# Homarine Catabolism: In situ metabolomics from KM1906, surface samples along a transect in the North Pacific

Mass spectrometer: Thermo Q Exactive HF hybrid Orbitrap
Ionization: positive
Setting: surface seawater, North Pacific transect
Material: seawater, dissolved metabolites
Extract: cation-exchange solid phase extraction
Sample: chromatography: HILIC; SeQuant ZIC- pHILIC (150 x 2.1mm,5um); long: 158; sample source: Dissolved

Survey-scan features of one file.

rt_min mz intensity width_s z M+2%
12.18 478.866 6.7e4 177 - -
12.18 268.893 2.9e4 31 - -
12.18 274.910 2.0e4 28 - -
12.18 115.051 1.9e4 28 - -
12.18 195.088 1.7e4 70 - -
12.18 321.914 1.6e4 23 - -
12.18 246.099 1.5e4 22 - -
12.18 155.118 1.5e4 11 - -
12.20 60.058 6.1e4 37 - -
12.20 156.991 4.8e4 7 - -
12.20 198.950 2.0e4 19 - -
12.20 358.201 1.6e4 51 - -
12.20 165.068 1.5e4 10 - -
12.20 129.091 1.5e4 11 - -
12.20 230.175 1.5e4 13 - -
12.21 353.906 4.2e4 81 - -
12.21 178.009 4.2e4 11 - -
12.21 142.948 1.9e4 50 - -
12.21 135.042 1.6e4 6 - -
12.21 126.053 1.5e4 7 - -
12.21 302.882 1.5e4 23 - -
12.23 202.922 7.8e4 42 - -
12.23 120.972 2.0e4 50 - -
12.23 117.103 1.8e4 61 - -
12.23 113.060 1.7e4 80 - -
12.23 298.909 1.5e4 32 - -
12.24 162.929 8.2e4 82 - -
12.24 477.869 2.3e4 32 - -
12.24 130.065 2.1e4 78 - -
12.24 80.948 1.6e4 8 - -
12.24 188.128 1.6e4 34 - -
12.24 139.075 1.5e4 12 - -
12.26 144.928 8.4e4 119 - -
12.26 134.045 5.6e4 15 - -
12.26 315.921 4.6e4 85 - -
12.26 300.977 2.9e4 78 - -
12.26 273.976 2.2e4 17 - -
12.26 171.959 2.1e4 16 - -
12.26 215.961 1.7e4 14 - -
12.27 78.956 3.4e4 206 - -
12.27 124.041 2.1e4 7 - -
12.27 199.991 1.9e4 10 - -
12.27 234.134 1.8e4 69 - -
12.27 296.918 1.7e4 10 - -
12.29 234.918 7.1e4 48 - -
12.29 422.870 2.2e4 96 - -
12.29 204.931 1.6e4 30 - -
12.29 357.099 1.5e4 42 - -
12.29 111.117 1.5e4 23 - -
12.29 129.957 1.5e4 21 - -
12.30 186.944 1.7e4 40 - -
12.32 166.065 2.4e4 39 - -
12.32 86.035 2.0e4 12 - -
12.35 172.097 1.6e4 71 - -
12.35 256.166 1.5e4 38 - -
12.37 132.041 4.2e4 11 - -
12.37 314.147 1.9e4 28 - -
12.38 125.038 2.9e4 243 - -
12.38 124.042 1.8e4 31 - -
12.38 116.082 1.7e4 26 - -
12.38 353.266 1.5e4 13 - -
12.40 189.060 7.5e4 19 - -
12.40 495.116 2.9e4 18 - -
12.40 417.126 2.2e4 15 - -
12.40 116.053 1.8e4 20 - -
12.40 455.085 1.5e4 10 - -
12.41 433.104 5.2e4 13 - -
12.41 142.038 4.2e4 13 - -
12.41 462.124 3.6e4 12 - -
12.41 398.125 3.5e4 19 - -
12.41 545.111 3.1e4 17 - -
12.41 227.016 2.8e4 18 - -
12.41 477.105 2.8e4 14 - -
12.41 629.092 2.6e4 15 - -
12.41 181.011 2.3e4 27 - -
12.41 212.165 2.1e4 48 - -
12.41 459.095 2.1e4 14 - -
12.41 673.095 2.0e4 11 - -
12.41 127.112 1.8e4 19 - -
12.41 393.958 1.6e4 17 - -
12.41 238.107 1.5e4 11 - -
12.43 649.108 2.8e4 21 - -
12.43 755.044 2.0e4 13 - -
12.43 505.093 2.0e4 7 - -
12.43 153.077 1.9e4 238 - -
12.43 132.077 1.7e4 40 - -
12.45 460.125 2.6e4 14 - -
12.45 191.128 1.6e4 41 - -
12.46 588.234 5.5e4 15 - -
12.46 418.160 2.9e4 12 - -
12.46 160.023 2.1e4 99 - -
12.46 161.129 2.1e4 46 - -
12.46 360.324 1.6e4 10 - -
12.46 725.344 1.6e4 5 - -
12.46 747.269 1.6e4 7 - -
12.46 150.091 1.5e4 25 - -
12.46 144.081 1.5e4 39 - -
12.48 400.222 5.5e4 15 - -
12.48 730.299 5.2e4 10 - -
12.48 726.347 5.2e4 9 - -
